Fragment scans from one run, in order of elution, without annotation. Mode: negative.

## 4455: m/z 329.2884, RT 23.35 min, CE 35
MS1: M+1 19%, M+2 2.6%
>50%	329.289
15-50%	311.279
4-15%	313.257; 93.000; 74.990; 274.894
<4%	292.904; 118.984; 245.099; 295.246; 78.049; 95.014

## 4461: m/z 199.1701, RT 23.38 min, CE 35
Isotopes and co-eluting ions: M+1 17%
>50%	199.170
15-50%	128.996
4-15%	68.995; 58.993; 154.959; 135.044
<4%	146.987; 87.008; 70.944; 85.036

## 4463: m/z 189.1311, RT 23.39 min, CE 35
>50%	189.131; 171.120; 74.990
15-50%	80.017; 51.028

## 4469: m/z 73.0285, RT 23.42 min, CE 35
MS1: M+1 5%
>50%	73.028
<4%	72.992

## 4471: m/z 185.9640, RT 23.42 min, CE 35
>50%	60.992; 61.995; 91.077; 87.008; 147.896; 115.961
15-50%	77.045

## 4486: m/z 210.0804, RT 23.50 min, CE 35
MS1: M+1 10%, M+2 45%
>50%	166.054
4-15%	79.956; 192.902

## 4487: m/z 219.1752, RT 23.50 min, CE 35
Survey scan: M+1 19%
>50%	219.176
4-15%	201.113; 91.077
<4%	163.040; 87.008; 50.918

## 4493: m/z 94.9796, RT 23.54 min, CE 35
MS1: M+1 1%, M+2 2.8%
>50%	76.969
15-50%	94.980

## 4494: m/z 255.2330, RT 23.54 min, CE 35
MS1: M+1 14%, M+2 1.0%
>50%	255.233
<4%	255.203; 255.124

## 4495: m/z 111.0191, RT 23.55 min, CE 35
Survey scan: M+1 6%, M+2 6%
>50%	111.019
<4%	54.560; 69.771; 60.548; 58.575

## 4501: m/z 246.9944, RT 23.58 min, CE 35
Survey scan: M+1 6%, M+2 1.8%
>50%	60.992

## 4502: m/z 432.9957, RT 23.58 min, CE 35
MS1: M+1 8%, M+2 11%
>50%	60.992
<4%	91.078

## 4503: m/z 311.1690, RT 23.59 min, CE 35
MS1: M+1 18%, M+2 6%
>50%	311.169
4-15%	183.012; 91.078; 274.882; 253.836; 299.337
<4%	73.962

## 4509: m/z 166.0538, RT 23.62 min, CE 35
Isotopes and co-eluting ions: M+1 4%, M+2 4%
>50%	166.054
15-50%	79.956
4-15%	68.995
<4%	80.964

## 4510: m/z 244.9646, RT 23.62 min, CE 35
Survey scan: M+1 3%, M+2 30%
>50%	57.033; 60.992
15-50%	87.007; 151.855; 227.003; 120.954

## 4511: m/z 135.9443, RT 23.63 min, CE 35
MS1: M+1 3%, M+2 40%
>50%	109.941; 135.944

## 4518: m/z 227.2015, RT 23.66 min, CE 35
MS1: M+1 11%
>50%	227.202
4-15%	91.079; 91.074
<4%	221.266; 73.028; 75.882

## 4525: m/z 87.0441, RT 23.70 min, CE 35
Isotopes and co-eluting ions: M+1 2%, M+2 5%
>50%	87.044
<4%	66.884; 59.926

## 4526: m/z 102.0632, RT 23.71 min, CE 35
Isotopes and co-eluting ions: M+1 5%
>50%	102.063; 60.992
4-15%	59.024
<4%	73.029; 57.033; 77.094

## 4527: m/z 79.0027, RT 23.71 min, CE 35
>50%	60.992

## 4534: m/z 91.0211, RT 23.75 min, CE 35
>50%	74.990
15-50%	91.021
4-15%	75.961; 59.013
<4%	72.992

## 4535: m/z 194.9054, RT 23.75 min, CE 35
>50%	194.905
15-50%	150.019; 176.895; 176.928
4-15%	178.037; 91.079
<4%	94.979; 116.928; 75.908; 146.898; 55.993

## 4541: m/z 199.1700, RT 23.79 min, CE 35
>50%	199.170
15-50%	128.996
4-15%	68.995; 58.993; 154.959; 91.076; 155.107
<4%	146.986; 137.096

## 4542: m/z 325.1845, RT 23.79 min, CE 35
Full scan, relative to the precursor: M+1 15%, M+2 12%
>50%	325.184
4-15%	183.013; 91.078; 251.219; 82.903

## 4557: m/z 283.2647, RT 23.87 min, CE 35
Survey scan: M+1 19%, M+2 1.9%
>50%	283.265
<4%	91.077; 148.034

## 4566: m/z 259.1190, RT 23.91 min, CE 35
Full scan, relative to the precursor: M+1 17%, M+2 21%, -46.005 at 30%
>50%	87.008; 139.076; 259.120; 97.065
15-50%	113.060; 99.045; 115.039; 83.049; 70.019

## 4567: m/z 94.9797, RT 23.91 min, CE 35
>50%	76.969
15-50%	94.980

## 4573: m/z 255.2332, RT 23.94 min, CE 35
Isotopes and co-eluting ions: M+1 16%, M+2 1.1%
>50%	255.233

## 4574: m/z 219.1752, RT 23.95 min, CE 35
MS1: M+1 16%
>50%	219.175
4-15%	91.075; 87.008; 143.071; 160.922
<4%	57.033; 87.916

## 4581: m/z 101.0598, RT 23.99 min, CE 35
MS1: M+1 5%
>50%	101.060
<4%	60.992; 56.995; 91.078

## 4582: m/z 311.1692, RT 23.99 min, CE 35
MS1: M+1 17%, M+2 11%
>50%	311.169
4-15%	183.011; 274.882; 60.992
<4%	249.728

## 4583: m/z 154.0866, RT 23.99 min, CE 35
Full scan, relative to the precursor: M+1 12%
>50%	154.087
15-50%	59.013
4-15%	112.111; 110.024; 82.952

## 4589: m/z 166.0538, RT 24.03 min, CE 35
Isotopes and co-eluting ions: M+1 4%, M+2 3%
>50%	166.054
15-50%	79.956
4-15%	68.995
<4%	80.964

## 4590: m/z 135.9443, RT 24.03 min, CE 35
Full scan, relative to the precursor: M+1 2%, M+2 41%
>50%	109.941; 135.944

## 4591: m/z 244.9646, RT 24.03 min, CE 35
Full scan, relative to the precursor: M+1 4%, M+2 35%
>50%	60.992; 57.034
15-50%	113.060; 91.076

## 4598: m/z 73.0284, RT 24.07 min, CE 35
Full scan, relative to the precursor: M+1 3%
>50%	73.028

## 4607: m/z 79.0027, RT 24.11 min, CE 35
>50%	60.992

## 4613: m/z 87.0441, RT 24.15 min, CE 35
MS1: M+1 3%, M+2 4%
>50%	87.044
4-15%	87.008

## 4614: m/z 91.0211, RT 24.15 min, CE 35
>50%	74.990
15-50%	91.021
4-15%	75.961
<4%	59.013

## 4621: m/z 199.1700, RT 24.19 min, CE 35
>50%	199.170
15-50%	128.996
4-15%	68.995; 58.993; 146.987
<4%	91.076; 154.960; 99.044; 155.108; 79.965; 123.949; 78.093; 60.901

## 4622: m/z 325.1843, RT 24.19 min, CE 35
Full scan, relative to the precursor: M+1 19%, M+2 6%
>50%	325.185
4-15%	183.011; 91.076
<4%	204.941; 243.103; 121.991; 299.774; 90.059

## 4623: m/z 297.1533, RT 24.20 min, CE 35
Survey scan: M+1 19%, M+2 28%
>50%	297.154
4-15%	91.078; 183.011; 112.998

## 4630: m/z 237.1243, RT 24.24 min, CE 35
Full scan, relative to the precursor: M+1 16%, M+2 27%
>50%	237.125; 166.054
15-50%	193.134
4-15%	100.466; 75.814; 54.593; 50.183

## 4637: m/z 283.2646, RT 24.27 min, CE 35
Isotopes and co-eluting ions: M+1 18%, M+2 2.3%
>50%	283.264
<4%	283.201

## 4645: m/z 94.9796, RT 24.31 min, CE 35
>50%	76.969
15-50%	94.980

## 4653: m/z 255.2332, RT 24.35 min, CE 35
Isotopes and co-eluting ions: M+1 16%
>50%	255.233

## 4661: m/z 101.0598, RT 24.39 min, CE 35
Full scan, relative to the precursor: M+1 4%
>50%	101.060
<4%	60.992; 56.995; 91.078

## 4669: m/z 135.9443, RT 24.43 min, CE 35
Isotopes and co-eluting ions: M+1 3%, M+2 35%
>50%	109.941; 135.944

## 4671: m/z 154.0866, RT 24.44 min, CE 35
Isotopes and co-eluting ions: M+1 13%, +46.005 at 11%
>50%	154.087
15-50%	59.013; 111.044
4-15%	111.081; 127.075; 68.053; 91.075; 63.033

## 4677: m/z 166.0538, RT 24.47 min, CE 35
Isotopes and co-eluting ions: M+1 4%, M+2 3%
>50%	166.054
15-50%	79.956
4-15%	68.995
<4%	80.964

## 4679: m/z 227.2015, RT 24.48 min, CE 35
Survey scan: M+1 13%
>50%	227.202
4-15%	73.029
<4%	160.984; 64.004; 130.134; 57.033

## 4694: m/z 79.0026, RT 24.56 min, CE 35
>50%	60.992
<4%	58.993

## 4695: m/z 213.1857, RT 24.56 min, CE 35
>50%	213.186
4-15%	111.044; 98.050

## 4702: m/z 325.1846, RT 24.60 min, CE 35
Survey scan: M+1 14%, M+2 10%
>50%	325.184
4-15%	183.012; 91.078
<4%	81.908; 126.870; 140.949

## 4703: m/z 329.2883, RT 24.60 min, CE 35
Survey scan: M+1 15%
>50%	329.288
15-50%	311.278; 91.076
4-15%	93.000; 208.882; 305.744; 180.908; 69.984

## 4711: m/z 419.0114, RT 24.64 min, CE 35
>50%	138.995; 91.077
15-50%	187.040; 166.054; 163.845; 143.050; 79.956; 260.774

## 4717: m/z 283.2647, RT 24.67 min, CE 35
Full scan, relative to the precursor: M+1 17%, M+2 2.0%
>50%	283.265
<4%	283.329

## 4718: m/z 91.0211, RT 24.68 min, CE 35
>50%	74.990
15-50%	91.021
4-15%	75.961
<4%	59.013

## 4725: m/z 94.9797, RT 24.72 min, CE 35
>50%	76.969
15-50%	94.980

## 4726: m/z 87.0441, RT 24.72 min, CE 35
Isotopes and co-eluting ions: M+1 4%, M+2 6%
>50%	87.044
4-15%	87.008
<4%	87.019

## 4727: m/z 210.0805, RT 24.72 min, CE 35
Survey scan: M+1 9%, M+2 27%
>50%	166.054
4-15%	79.956

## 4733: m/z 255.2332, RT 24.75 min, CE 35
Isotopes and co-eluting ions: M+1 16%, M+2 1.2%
>50%	255.233
<4%	255.203

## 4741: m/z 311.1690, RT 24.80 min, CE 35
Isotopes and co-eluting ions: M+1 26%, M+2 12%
>50%	311.169
4-15%	183.012
<4%	233.122; 286.903; 214.919; 184.020; 66.931; 110.065

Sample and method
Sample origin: Mus musculus
Mass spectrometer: Thermo Q Exactive Orbitrap
Run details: treatment: IL-2 and IL-15 stimulation; material: primary NK cells from spleen
Dataset: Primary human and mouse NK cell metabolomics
